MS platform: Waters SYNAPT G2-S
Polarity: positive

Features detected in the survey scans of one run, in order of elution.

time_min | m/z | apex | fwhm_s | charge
4.34 | 185.096 | 8.8e2 | 33 | -
4.34 | 217.032 | 7.7e2 | 17 | -
4.34 | 323.147 | 6.4e2 | 33 | -
4.40 | 229.086 | 3.1e3 | 25 | -
4.40 | 403.089 | 3.0e3 | 21 | -
4.40 | 263.067 | 2.5e3 | 28 | -
4.40 | 132.082 | 2.3e3 | 28 | -
4.40 | 175.112 | 2.1e3 | 17 | -
4.40 | 451.155 | 1.6e3 | 32 | -
4.40 | 382.070 | 1.6e3 | 20 | -
4.40 | 181.122 | 1.5e3 | 28 | -
4.40 | 357.138 | 1.2e3 | 41 | -
4.40 | 297.077 | 9.5e2 | 33 | -
4.40 | 435.127 | 8.0e2 | 57 | -
4.40 | 123.117 | 7.3e2 | 100 | -
4.40 | 409.219 | 4.3e2 | 21 | -
4.48 | 137.060 | 2.5e3 | 20 | -
4.48 | 211.132 | 2.3e3 | 20 | -
4.48 | 233.153 | 1.8e3 | 32 | -
4.48 | 273.110 | 1.8e3 | 44 | -
4.48 | 363.217 | 1.7e3 | 25 | -
4.48 | 209.082 | 6.6e2 | 40 | -
4.48 | 519.256 | 5.1e2 | 33 | -
4.54 | 207.111 | 5.6e2 | 68 | -
4.59 | 235.133 | 2.6e3 | 20 | -
4.59 | 354.227 | 2.2e3 | 28 | -
4.59 | 303.196 | 1.8e3 | 15 | -
4.59 | 415.143 | 1.6e3 | 41 | -
4.59 | 432.125 | 1.2e3 | 32 | -
4.59 | 232.998 | 1.0e3 | 15 | -
4.59 | 453.102 | 7.9e2 | 28 | -
4.59 | 488.250 | 6.8e2 | 32 | -
4.67 | 223.170 | 2.1e3 | 40 | -
4.67 | 291.120 | 1.6e3 | 23 | -
4.67 | 453.169 | 5.1e2 | 20 | -
4.67 | 122.028 | 4.7e2 | 45 | -
4.73 | 163.076 | 2.7e3 | 16 | -
4.73 | 356.242 | 1.1e3 | 20 | -
4.73 | 171.150 | 5.9e2 | 105 | -
4.81 | 191.143 | 2.4e3 | 36 | -
4.81 | 409.183 | 2.3e3 | 20 | -
4.81 | 411.162 | 2.2e3 | 45 | -
4.81 | 307.116 | 2.2e3 | 21 | -
4.81 | 159.957 | 9.5e2 | 174 | -
4.81 | 209.939 | 6.8e2 | 88 | -
4.81 | 377.193 | 6.4e2 | 28 | -
4.87 | 112.957 | 7.5e2 | 101 | -
4.87 | 208.944 | 5.6e2 | 85 | -
4.87 | 170.997 | 5.0e2 | 36 | -
4.87 | 425.179 | 4.7e2 | 32 | -
4.87 | 205.160 | 4.0e2 | 40 | -
4.87 | 201.956 | 3.3e2 | 56 | -
4.87 | 278.101 | 2.7e2 | 32 | -
4.95 | 151.076 | 2.6e3 | 20 | -
4.95 | 285.076 | 1.8e3 | 36 | -
4.95 | 203.069 | 1.6e3 | 20 | -
4.95 | 369.096 | 1.5e3 | 20 | -
4.95 | 149.097 | 1.5e3 | 20 | -
4.95 | 327.086 | 1.4e3 | 20 | -
4.95 | 289.103 | 1.2e3 | 20 | -
4.95 | 196.977 | 1.0e3 | 12 | -
4.95 | 385.117 | 5.8e2 | 25 | -
4.95 | 167.107 | 4.6e2 | 53 | -
4.95 | 301.076 | 4.6e2 | 20 | -
4.95 | 445.108 | 4.5e2 | 32 | -
4.95 | 451.160 | 2.8e2 | 36 | -
5.01 | 181.086 | 2.3e3 | 16 | -
5.01 | 385.147 | 2.3e3 | 25 | 1
5.01 | 449.141 | 1.0e3 | 25 | -
5.01 | 453.175 | 5.7e2 | 15 | -
5.01 | 469.170 | 5.2e2 | 41 | -
5.01 | 327.164 | 4.8e2 | 36 | -
5.01 | 214.986 | 4.4e2 | 61 | -
5.06 | 144.993 | 9.6e2 | 178 | -
5.06 | 168.102 | 8.9e2 | 49 | -
5.06 | 471.223 | 8.3e2 | 20 | -
5.06 | 263.091 | 7.1e2 | 23 | -
5.06 | 142.967 | 6.9e2 | 76 | -
5.06 | 131.050 | 6.6e2 | 28 | -
5.06 | 207.065 | 5.9e2 | 28 | -
5.14 | 345.179 | 1.7e3 | 33 | -
5.14 | 131.951 | 4.7e2 | 85 | -
5.14 | 102.014 | 4.1e2 | 63 | -
5.14 | 237.935 | 3.9e2 | 64 | -
5.14 | 214.918 | 3.5e2 | 36 | -
5.14 | 184.886 | 3.2e2 | 43 | -
5.20 | 233.079 | 2.4e3 | 20 | -
5.20 | 191.144 | 2.3e3 | 20 | -
5.20 | 253.196 | 1.4e3 | 25 | -
5.20 | 383.132 | 7.5e2 | 40 | -
5.20 | 371.204 | 6.1e2 | 25 | -
5.20 | 250.901 | 3.1e2 | 28 | -
5.28 | 195.912 | 2.8e3 | 81 | -
5.28 | 137.988 | 2.5e3 | 207 | -
5.28 | 217.159 | 2.3e3 | 25 | -
5.28 | 190.934 | 1.6e3 | 101 | -
5.28 | 239.059 | 1.5e3 | 35 | -
5.28 | 151.923 | 1.0e3 | 48 | -
5.28 | 268.911 | 1.0e3 | 32 | -
5.28 | 245.078 | 9.6e2 | 40 | -
5.28 | 370.223 | 9.3e2 | 20 | -
5.28 | 218.928 | 8.9e2 | 101 | -
5.28 | 130.967 | 7.6e2 | 81 | -
5.28 | 192.948 | 4.2e2 | 52 | -
5.28 | 223.907 | 3.9e2 | 48 | -
5.34 | 165.091 | 2.1e3 | 20 | -
5.34 | 261.112 | 1.7e3 | 20 | -
5.34 | 231.101 | 1.6e3 | 16 | -
5.34 | 126.972 | 1.4e3 | 138 | -
5.34 | 107.049 | 1.4e3 | 28 | -
5.34 | 407.131 | 1.2e3 | 28 | -
5.34 | 287.093 | 8.3e2 | 28 | -
5.34 | 179.070 | 8.3e2 | 23 | -
5.34 | 331.209 | 8.0e2 | 25 | -
5.34 | 158.962 | 7.5e2 | 161 | -
5.34 | 191.941 | 6.2e2 | 71 | -
5.34 | 337.161 | 5.8e2 | 36 | -
5.34 | 298.170 | 3.7e2 | 32 | -
5.34 | 165.070 | 3.3e2 | 33 | -
5.42 | 123.081 | 2.9e3 | 28 | -
5.42 | 485.139 | 2.2e3 | 28 | -
5.42 | 393.149 | 1.4e3 | 32 | -
5.42 | 175.075 | 1.4e3 | 15 | -
5.42 | 117.935 | 7.8e2 | 118 | -
5.42 | 273.109 | 4.1e2 | 20 | -
5.42 | 410.149 | 4.0e2 | 28 | -
5.42 | 117.960 | 3.6e2 | 32 | -
5.47 | 113.964 | 2.4e3 | 211 | -
5.47 | 425.141 | 1.8e3 | 40 | -
5.47 | 295.168 | 8.9e2 | 28 | -
5.47 | 277.108 | 6.5e2 | 43 | -
5.47 | 461.142 | 5.3e2 | 15 | -
5.53 | 401.177 | 2.1e3 | 24 | -
5.53 | 473.198 | 1.4e3 | 28 | -
5.53 | 374.163 | 7.3e2 | 28 | -
5.61 | 231.137 | 2.3e3 | 28 | -
5.67 | 361.088 | 3.1e3 | 34 | -
5.67 | 117.071 | 2.0e3 | 21 | -
5.67 | 486.235 | 1.6e3 | 20 | -
5.67 | 297.131 | 7.1e2 | 13 | -
5.81 | 165.055 | 1.9e3 | 17 | -
5.81 | 253.141 | 1.9e3 | 24 | -
5.81 | 149.061 | 1.8e3 | 54 | -
5.81 | 239.091 | 1.5e3 | 24 | -
5.81 | 211.133 | 1.0e3 | 20 | -
5.89 | 341.121 | 2.9e3 | 16 | -
5.89 | 530.249 | 2.6e3 | 16 | 1
5.89 | 259.095 | 2.5e3 | 37 | -
5.95 | 151.076 | 3.1e3 | 24 | -
5.95 | 293.172 | 2.6e3 | 53 | -
5.95 | 341.140 | 2.5e3 | 24 | -
5.95 | 137.060 | 2.2e3 | 20 | -
5.95 | 205.123 | 2.0e3 | 70 | -
5.95 | 459.183 | 1.9e3 | 16 | -
5.95 | 411.200 | 1.8e3 | 71 | -
5.95 | 327.168 | 1.7e3 | 29 | -
5.95 | 451.156 | 1.5e3 | 66 | -
5.95 | 236.169 | 1.4e3 | 29 | -
5.95 | 177.054 | 6.2e2 | 29 | -
6.01 | 435.162 | 2.9e3 | 36 | -
6.01 | 167.107 | 2.3e3 | 41 | -
6.09 | 385.147 | 3.1e3 | 37 | -
6.09 | 163.076 | 2.3e3 | 58 | -
6.09 | 427.158 | 2.3e3 | 37 | -
6.09 | 371.204 | 1.7e3 | 24 | -
6.09 | 205.086 | 1.0e3 | 33 | -
6.15 | 115.055 | 3.0e3 | 25 | -
6.15 | 107.086 | 2.6e3 | 78 | -
6.15 | 471.218 | 2.5e3 | 38 | -
6.15 | 161.060 | 2.2e3 | 50 | -
6.15 | 239.164 | 2.1e3 | 45 | -
6.15 | 274.113 | 1.8e3 | 17 | -
6.15 | 133.065 | 1.8e3 | 46 | -
6.15 | 118.066 | 1.6e3 | 90 | -
6.23 | 371.258 | 2.6e3 | 46 | -
6.23 | 327.177 | 2.6e3 | 29 | -
6.23 | 187.149 | 2.6e3 | 70 | -
6.23 | 141.071 | 2.4e3 | 24 | -
6.23 | 231.138 | 2.4e3 | 41 | -
6.23 | 157.102 | 2.1e3 | 95 | -
6.23 | 281.173 | 1.9e3 | 66 | -
6.23 | 185.133 | 1.9e3 | 46 | -
6.23 | 415.193 | 1.8e3 | 29 | -
6.23 | 233.153 | 1.8e3 | 53 | -
6.23 | 169.102 | 1.7e3 | 82 | -
6.23 | 143.086 | 1.6e3 | 90 | -
6.23 | 211.148 | 1.6e3 | 33 | -
6.23 | 259.131 | 1.4e3 | 74 | -
6.23 | 379.210 | 1.4e3 | 58 | -
6.23 | 183.117 | 1.4e3 | 46 | -
6.23 | 173.097 | 1.1e3 | 46 | -
6.29 | 165.091 | 3.1e3 | 41 | -
6.29 | 535.250 | 2.8e3 | 26 | -
6.29 | 129.069 | 2.4e3 | 41 | -
6.29 | 251.180 | 2.4e3 | 24 | -
6.29 | 203.144 | 2.4e3 | 51 | -
6.29 | 360.273 | 2.4e3 | 26 | -
6.29 | 109.102 | 2.3e3 | 63 | -
6.29 | 165.070 | 2.2e3 | 42 | -
6.29 | 339.178 | 2.2e3 | 54 | -
6.29 | 321.168 | 2.1e3 | 50 | -
6.29 | 175.112 | 2.0e3 | 78 | -
6.29 | 323.147 | 1.9e3 | 34 | -
6.29 | 171.117 | 1.7e3 | 33 | -
6.29 | 177.128 | 1.7e3 | 99 | -
6.29 | 189.128 | 1.6e3 | 82 | -
6.29 | 291.158 | 1.6e3 | 78 | -
6.29 | 317.135 | 1.6e3 | 24 | -
6.29 | 155.086 | 1.5e3 | 21 | -
6.29 | 227.143 | 1.5e3 | 41 | -
6.29 | 159.081 | 1.2e3 | 38 | -
6.29 | 152.062 | 1.2e3 | 24 | -
6.29 | 397.255 | 1.1e3 | 51 | -
6.29 | 199.112 | 9.6e2 | 36 | -
6.29 | 527.245 | 9.4e2 | 26 | -
6.37 | 139.112 | 2.0e3 | 21 | -
6.37 | 217.122 | 1.9e3 | 58 | -
6.37 | 172.976 | 1.8e3 | 41 | -
6.37 | 313.162 | 1.7e3 | 29 | -
6.37 | 249.185 | 1.7e3 | 78 | -
6.37 | 265.142 | 1.5e3 | 95 | -
6.37 | 195.138 | 1.2e3 | 87 | -
6.37 | 233.080 | 9.6e2 | 70 | -
6.43 | 393.224 | 2.9e3 | 70 | -
6.43 | 263.163 | 2.6e3 | 46 | -
6.43 | 425.176 | 2.2e3 | 16 | -
6.43 | 399.163 | 2.1e3 | 17 | -
6.43 | 275.200 | 1.4e3 | 41 | -
6.43 | 382.258 | 1.4e3 | 24 | -
6.43 | 509.235 | 1.4e3 | 33 | -
6.43 | 307.152 | 1.0e3 | 65 | -
6.49 | 259.169 | 2.5e3 | 21 | -
6.49 | 411.234 | 2.3e3 | 37 | -
6.49 | 179.143 | 2.3e3 | 58 | -
6.49 | 247.169 | 2.2e3 | 70 | -
6.49 | 261.147 | 2.2e3 | 41 | -
6.49 | 135.081 | 2.2e3 | 34 | -
6.49 | 130.050 | 2.1e3 | 58 | -
6.49 | 397.184 | 2.1e3 | 46 | -
6.49 | 467.188 | 2.0e3 | 62 | -
6.49 | 163.112 | 1.9e3 | 38 | -
6.49 | 303.157 | 1.9e3 | 33 | -
6.49 | 249.148 | 1.6e3 | 54 | -
6.49 | 367.173 | 1.5e3 | 38 | -
6.49 | 168.103 | 1.5e3 | 58 | -
6.49 | 229.158 | 1.5e3 | 82 | -
6.49 | 379.174 | 1.3e3 | 50 | -
6.49 | 305.136 | 1.3e3 | 29 | -
6.49 | 273.185 | 1.2e3 | 58 | -
6.49 | 367.209 | 1.2e3 | 80 | -
6.49 | 207.138 | 1.2e3 | 75 | -
6.49 | 333.167 | 1.1e3 | 41 | -
6.49 | 243.139 | 9.9e2 | 50 | -
6.49 | 479.188 | 8.8e2 | 46 | -
6.58 | 387.160 | 2.5e3 | 33 | -
6.58 | 177.091 | 2.5e3 | 17 | -
6.58 | 443.188 | 1.8e3 | 54 | -
6.58 | 324.216 | 1.6e3 | 21 | -
6.58 | 297.185 | 1.5e3 | 29 | -
6.58 | 282.170 | 1.5e3 | 33 | -
6.58 | 351.178 | 1.5e3 | 66 | -
6.58 | 302.141 | 1.3e3 | 25 | -
6.58 | 333.205 | 1.2e3 | 29 | -
6.58 | 301.142 | 1.0e3 | 41 | -
6.64 | 193.122 | 2.5e3 | 29 | -
6.64 | 428.280 | 2.5e3 | 22 | -
6.64 | 433.184 | 2.4e3 | 62 | -
6.64 | 173.133 | 2.3e3 | 87 | -
6.64 | 245.154 | 1.8e3 | 41 | -
6.64 | 346.203 | 1.4e3 | 29 | -
6.64 | 319.226 | 1.4e3 | 41 | -
6.64 | 339.214 | 1.3e3 | 32 | -
6.64 | 194.118 | 8.7e2 | 125 | -
6.72 | 307.190 | 2.9e3 | 25 | -
6.72 | 483.220 | 2.7e3 | 32 | -
6.72 | 481.204 | 2.5e3 | 54 | -
6.72 | 319.152 | 2.0e3 | 50 | -
6.72 | 175.149 | 1.6e3 | 87 | -
6.72 | 373.199 | 1.6e3 | 46 | -
6.72 | 277.216 | 1.6e3 | 46 | -
6.72 | 539.279 | 1.4e3 | 49 | -
6.72 | 319.190 | 1.4e3 | 69 | -
6.72 | 335.183 | 1.3e3 | 37 | -
6.72 | 531.220 | 1.3e3 | 20 | -
6.72 | 261.185 | 1.2e3 | 49 | -
6.78 | 521.197 | 2.9e3 | 12 | -
6.78 | 281.227 | 2.7e3 | 37 | -
6.78 | 363.178 | 1.6e3 | 58 | -
6.78 | 469.205 | 1.2e3 | 32 | -
6.86 | 283.242 | 3.0e3 | 20 | -
6.86 | 301.180 | 2.9e3 | 58 | -
6.86 | 257.155 | 2.6e3 | 36 | -
6.86 | 309.168 | 2.6e3 | 50 | -
6.86 | 409.220 | 2.2e3 | 45 | -
6.86 | 303.121 | 1.8e3 | 49 | -
6.86 | 383.205 | 1.8e3 | 41 | -
6.86 | 531.294 | 1.8e3 | 50 | -
6.86 | 438.217 | 1.7e3 | 58 | -
6.86 | 337.199 | 1.5e3 | 53 | -
6.86 | 303.196 | 1.3e3 | 41 | -
6.86 | 419.241 | 1.1e3 | 29 | -
6.86 | 291.195 | 9.3e2 | 29 | -
6.86 | 493.240 | 9.2e2 | 41 | -
6.86 | 523.251 | 9.1e2 | 32 | -
6.86 | 547.361 | 8.7e2 | 29 | -
6.86 | 363.215 | 6.7e2 | 41 | -
6.92 | 149.133 | 1.7e3 | 87 | -
6.92 | 519.220 | 1.5e3 | 32 | -
6.92 | 137.133 | 1.1e3 | 41 | -
6.92 | 541.295 | 1.1e3 | 32 | -
6.92 | 421.219 | 7.6e2 | 20 | -
6.92 | 545.344 | 7.3e2 | 34 | -
6.98 | 207.175 | 2.8e3 | 41 | -
6.98 | 305.174 | 2.7e3 | 29 | -
6.98 | 291.232 | 2.2e3 | 37 | -
6.98 | 375.214 | 1.3e3 | 71 | -
6.98 | 425.214 | 1.1e3 | 49 | -
6.98 | 365.232 | 8.8e2 | 29 | -
6.98 | 457.237 | 7.6e2 | 25 | -
6.98 | 232.997 | 6.9e2 | 29 | -
7.06 | 413.266 | 2.5e3 | 83 | 1
7.06 | 523.286 | 2.1e3 | 29 | -
7.06 | 391.284 | 1.7e3 | 25 | -
7.06 | 537.264 | 1.2e3 | 61 | -
7.06 | 519.256 | 1.1e3 | 34 | -
7.06 | 435.238 | 9.3e2 | 29 | -
7.06 | 372.262 | 7.4e2 | 34 | -
7.06 | 251.199 | 6.6e2 | 40 | -
7.12 | 140.069 | 1.9e3 | 69 | -
7.12 | 495.220 | 1.8e3 | 25 | -
7.12 | 382.259 | 1.5e3 | 20 | -
7.12 | 515.247 | 1.2e3 | 37 | -
7.12 | 243.174 | 9.2e2 | 29 | -
7.12 | 231.175 | 7.2e2 | 29 | -
7.12 | 383.166 | 6.2e2 | 24 | -
7.20 | 227.180 | 2.1e3 | 32 | -
7.20 | 279.232 | 2.1e3 | 17 | -
7.20 | 443.224 | 1.7e3 | 17 | -
7.20 | 241.195 | 1.4e3 | 40 | -
7.20 | 225.164 | 1.3e3 | 45 | -
7.20 | 437.252 | 1.2e3 | 24 | -
7.20 | 281.189 | 7.2e2 | 25 | -
7.20 | 479.261 | 6.8e2 | 24 | -
7.26 | 370.205 | 3.0e3 | 15 | -
7.26 | 339.179 | 1.4e3 | 17 | -
7.26 | 275.163 | 6.0e2 | 33 | -
7.34 | 217.032 | 2.4e3 | 20 | -
7.34 | 469.240 | 1.8e3 | 49 | -
7.34 | 495.257 | 1.7e3 | 20 | -
7.34 | 383.331 | 1.2e3 | 15 | -
7.34 | 297.185 | 1.2e3 | 25 | -
7.34 | 207.101 | 9.9e2 | 17 | -
7.34 | 505.237 | 7.2e2 | 33 | -
7.34 | 345.205 | 6.9e2 | 37 | -
7.39 | 551.319 | 1.7e3 | 25 | -
7.39 | 465.208 | 1.7e3 | 74 | -
7.39 | 517.238 | 1.3e3 | 25 | -
7.39 | 483.257 | 7.6e2 | 20 | -
7.39 | 527.318 | 6.6e2 | 20 | -
7.39 | 481.278 | 6.5e2 | 20 | -
7.45 | 141.984 | 1.4e3 | 116 | -
7.45 | 505.276 | 4.1e2 | 17 | -
7.53 | 405.225 | 1.7e3 | 16 | -
7.53 | 245.079 | 1.4e3 | 13 | -
7.53 | 497.271 | 1.1e3 | 20 | -
7.53 | 230.247 | 1.1e3 | 16 | -
7.53 | 494.280 | 9.1e2 | 13 | -
7.53 | 443.202 | 8.4e2 | 25 | -
7.53 | 293.210 | 5.6e2 | 16 | -
7.59 | 537.302 | 2.1e3 | 16 | -
7.59 | 329.175 | 5.7e2 | 25 | -
7.59 | 149.024 | 2.9e2 | 28 | -
7.59 | 273.094 | 2.2e2 | 64 | -
7.67 | 317.136 | 1.4e3 | 16 | -
7.67 | 491.262 | 9.0e2 | 21 | -
7.67 | 277.178 | 6.5e2 | 43 | -
7.67 | 174.129 | 3.8e2 | 33 | -
7.67 | 140.993 | 3.6e2 | 48 | -
7.67 | 287.102 | 2.6e2 | 44 | -
7.73 | 350.254 | 2.7e3 | 25 | 1
7.73 | 385.179 | 6.1e2 | 40 | -
7.73 | 422.223 | 3.2e2 | 25 | -
7.73 | 315.179 | 2.8e2 | 48 | -
7.73 | 167.057 | 2.4e2 | 69 | -
7.73 | 288.923 | 2.3e2 | 31 | -
7.81 | 435.199 | 1.8e3 | 15 | -
7.81 | 115.965 | 1.5e3 | 159 | -
7.81 | 132.056 | 2.6e2 | 56 | -
7.81 | 134.070 | 2.2e2 | 41 | -
7.86 | 100.957 | 1.7e3 | 96 | -
7.86 | 117.960 | 6.8e2 | 104 | -
7.86 | 333.202 | 2.6e2 | 44 | -
7.92 | 268.264 | 2.2e3 | 28 | -
7.92 | 258.280 | 1.2e3 | 12 | -
7.92 | 235.168 | 8.7e2 | 33 | -
7.92 | 307.190 | 6.8e2 | 41 | -
7.92 | 305.211 | 5.0e2 | 28 | -
7.92 | 294.177 | 1.8e2 | 33 | -
8.00 | 331.187 | 5.6e2 | 13 | -
8.00 | 149.060 | 4.6e2 | 13 | -
